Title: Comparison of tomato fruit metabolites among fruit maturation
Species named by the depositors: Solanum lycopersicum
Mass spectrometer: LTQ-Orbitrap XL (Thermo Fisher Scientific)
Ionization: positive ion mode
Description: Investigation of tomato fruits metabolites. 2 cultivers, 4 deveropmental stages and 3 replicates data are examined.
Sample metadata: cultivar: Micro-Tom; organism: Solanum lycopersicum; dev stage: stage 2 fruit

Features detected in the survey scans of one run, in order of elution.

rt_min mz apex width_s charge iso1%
0.72 189.738 1.3e5 27 - -
0.72 189.748 1.2e5 5 - -
0.72 189.734 1.2e5 27 - -
0.72 142.071 1.2e5 5 - -
0.72 189.731 1.2e5 28 - -
0.72 578.253 1.2e5 7 - -
0.72 191.023 1.2e5 3 - -
0.72 578.285 1.2e5 3 - -
0.72 189.750 1.1e5 32 - -
0.72 189.756 1.1e5 7 - -
0.72 122.532 1.1e5 5 - -
0.72 174.025 1.1e5 5 - -
0.72 189.720 1.0e5 7 - -
0.72 189.759 1.0e5 9 - -
0.72 185.023 1.0e5 5 - -
0.72 283.026 9.4e4 5 - -
0.72 243.960 9.1e4 6 - -
0.72 472.244 8.7e4 7 - -
0.72 578.177 8.6e4 6 - -
0.72 213.018 8.0e4 5 - -
0.72 100.024 7.9e4 5 - -
0.72 189.768 7.6e4 7 - -
0.72 189.762 7.5e4 12 - -
0.72 189.712 7.4e4 28 - -
0.72 192.062 7.2e4 6 - -
0.72 189.771 7.1e4 6 - -
0.72 189.705 7.1e4 7 - -
0.72 456.945 7.1e4 10 - -
0.72 680.031 6.9e4 9 - -
0.72 578.139 6.9e4 15 - -
0.72 307.991 6.5e4 6 - -
0.72 181.988 6.5e4 5 - -
0.72 346.955 6.2e4 9 - -
0.72 578.160 6.2e4 7 - -
0.72 198.569 6.1e4 7 - -
0.72 411.203 5.9e4 6 - -
0.72 189.701 5.6e4 7 - -
0.72 198.668 5.1e4 9 - -
0.72 189.776 4.4e4 10 - -
0.72 794.598 3.9e4 7 - -
0.74 211.093 1.8e5 6 - -
0.74 327.263 1.7e5 6 - -
0.74 140.962 1.5e5 5 - -
0.74 198.648 1.3e5 6 - -
0.74 189.742 1.3e5 9 - -
0.74 189.724 1.0e5 26 - -
0.74 189.727 8.5e4 30 - -
0.74 198.644 6.4e4 7 - -
0.74 197.918 6.0e4 9 - -
0.74 102.536 4.6e4 6 - -
0.74 198.632 4.4e4 10 - -
0.74 198.664 4.0e4 6 - -
0.76 112.087 1.8e5 6 - -
0.78 203.223 2.5e5 5 - -
0.78 336.949 2.4e5 4 - -
0.78 234.181 1.4e5 6 - -
0.78 1139.653 8.0e4 4 - -
0.78 429.240 6.6e4 8 - -
0.78 578.025 5.2e4 11 - -
0.81 222.028 3.4e5 8 - -
0.81 577.938 7.9e4 7 - -
0.83 249.046 2.9e5 7 - -
0.83 188.176 2.1e5 4 - -
0.83 143.050 1.6e5 8 - -
0.83 122.537 1.4e5 9 - -
0.83 264.974 5.4e4 8 - -
0.85 185.032 2.5e5 5 - -
0.85 265.112 2.4e5 5 - -
0.85 266.160 1.6e5 5 - -
0.85 455.116 1.3e5 5 - -
0.85 175.119 1.0e5 10 - -
0.85 183.050 9.3e4 5 - -
0.85 251.035 6.8e4 5 - -
0.87 201.016 3.3e5 6 - -
0.87 322.150 2.5e5 7 - -
0.87 179.129 1.4e5 6 - -
0.87 324.049 6.8e4 13 - -
0.87 247.021 6.1e4 5 - -
0.87 578.093 6.0e4 5 - -
0.87 520.582 4.9e4 9 - -
0.89 260.053 2.8e5 6 - -
0.89 307.043 2.4e5 14 - -
0.89 258.109 2.3e5 5 - -
0.89 293.063 2.2e5 5 - -
0.89 323.074 2.1e5 5 - -
0.89 518.208 2.1e5 5 - -
0.89 157.061 1.8e5 5 - -
0.89 266.123 1.6e5 6 - -
0.89 546.597 1.6e5 8 - -
0.89 707.222 1.5e5 3 - -
0.89 146.081 1.1e5 7 - -
0.89 432.171 1.0e5 6 - -
0.89 631.148 9.8e4 16 - -
0.89 156.077 9.4e4 7 - -
0.89 129.066 7.8e4 7 - -
0.89 185.129 5.6e4 8 - -
0.91 362.085 3.2e5 5 - -
0.91 255.098 2.5e5 3 - -
0.91 101.060 2.2e5 5 - -
0.91 386.026 2.0e5 13 - -
0.91 134.081 1.8e5 5 - -
0.91 175.108 1.7e5 3 - -
0.91 337.089 1.6e5 8 - -
0.91 114.091 1.5e5 5 - -
0.91 142.086 1.5e5 8 - -
0.91 460.202 1.4e5 3 - -
0.91 191.103 1.3e5 5 - -
0.91 346.047 1.3e5 14 - -
0.91 277.068 9.4e4 5 - -
0.91 144.066 9.2e4 16 - -
0.91 577.989 7.5e4 15 - -
0.91 578.040 6.4e4 13 - -
0.91 448.166 5.8e4 15 - -
0.91 657.974 4.4e4 10 - -
0.93 162.076 3.4e5 13 - -
0.93 130.086 3.4e5 5 - -
0.93 102.055 3.1e5 15 - -
0.93 282.120 3.0e5 5 - -
0.93 339.155 3.0e5 5 - -
0.93 349.068 3.0e5 3 - -
0.93 377.048 3.0e5 8 - -
0.93 690.187 2.9e5 3 - -
0.93 170.081 2.8e5 5 - -
0.93 136.076 2.7e5 5 - -
0.93 188.092 2.5e5 5 - -
0.93 230.981 2.4e5 10 - -
0.93 192.033 2.3e5 3 - -
0.93 222.097 2.3e5 5 - -
0.93 174.113 2.1e5 5 - -
0.93 238.092 2.1e5 5 - -
0.93 120.066 2.1e5 10 - -
0.93 123.055 2.0e5 16 - -
0.93 1032.303 1.9e5 5 - -
0.93 706.181 1.9e5 5 - -
0.93 324.059 1.8e5 5 - -
0.93 321.058 1.8e5 6 - -
0.93 513.122 1.8e5 8 - -
0.93 728.143 1.7e5 9 - -
0.93 356.101 1.7e5 3 - -
0.93 381.096 1.6e5 13 - -
0.93 309.088 1.6e5 3 - -
0.93 206.102 1.5e5 5 - -
0.93 109.028 1.4e5 21 - -
0.93 344.134 1.4e5 3 - -
0.93 230.967 1.2e5 6 - -
0.93 180.033 1.2e5 5 - -
0.93 231.013 1.1e5 6 - -
0.93 241.155 1.0e5 12 - -
0.93 470.144 9.9e4 3 - -
0.93 310.113 9.4e4 5 - -
0.93 335.038 9.3e4 9 - -
0.93 664.117 9.3e4 8 - -
0.93 666.176 8.6e4 8 - -
0.93 705.115 8.0e4 9 - -
0.93 578.053 7.9e4 10 - -
0.93 284.080 7.7e4 6 - -
0.93 271.081 7.7e4 9 - -
0.93 133.061 7.4e4 10 - -
0.93 219.098 6.7e4 8 - -
0.93 885.249 6.4e4 11 1 53
0.93 189.708 5.8e4 28 - -
0.93 577.958 5.3e4 19 - -
0.93 917.228 4.7e4 9 - -
0.93 254.069 4.1e4 9 - -
0.95 261.037 2.8e5 10 - -
0.95 364.065 2.5e5 5 - -
0.95 279.048 1.9e5 19 - -
0.95 342.140 1.5e5 6 - -
0.95 109.032 1.3e5 6 - -
0.95 172.060 1.2e5 3 - -
0.95 245.077 1.2e5 5 - -
0.95 705.185 1.2e5 6 - -
0.95 133.032 1.1e5 7 - -
0.95 473.105 1.1e5 6 - -
0.95 326.072 8.3e4 5 - -
0.95 158.081 8.0e4 14 - -
0.95 578.145 6.8e4 7 - -
0.95 487.166 6.7e4 9 - -
0.95 186.076 6.6e4 8 - -
0.95 340.087 6.5e4 7 - -
0.95 128.071 6.2e4 18 - -
0.97 116.034 1.8e5 9 - -
0.97 198.649 1.2e5 14 - -
0.97 407.043 1.1e5 5 - -
0.97 327.257 1.0e5 11 - -
0.97 106.050 8.8e4 9 - -
0.97 385.061 8.7e4 5 - -
0.97 735.160 8.2e4 6 - -
0.97 577.975 7.2e4 15 - -
0.97 349.090 6.6e4 7 - -
0.97 577.919 6.2e4 26 - -
0.97 247.058 4.4e4 8 - -
0.97 456.927 4.0e4 13 - -
0.97 252.108 3.9e4 8 - -
0.97 314.108 3.9e4 29 - -
0.99 599.058 2.8e5 14 1 27
0.99 304.150 1.5e5 9 - -
0.99 441.100 1.1e5 13 - -
0.99 229.155 9.4e4 9 - -
0.99 450.122 9.0e4 5 - -
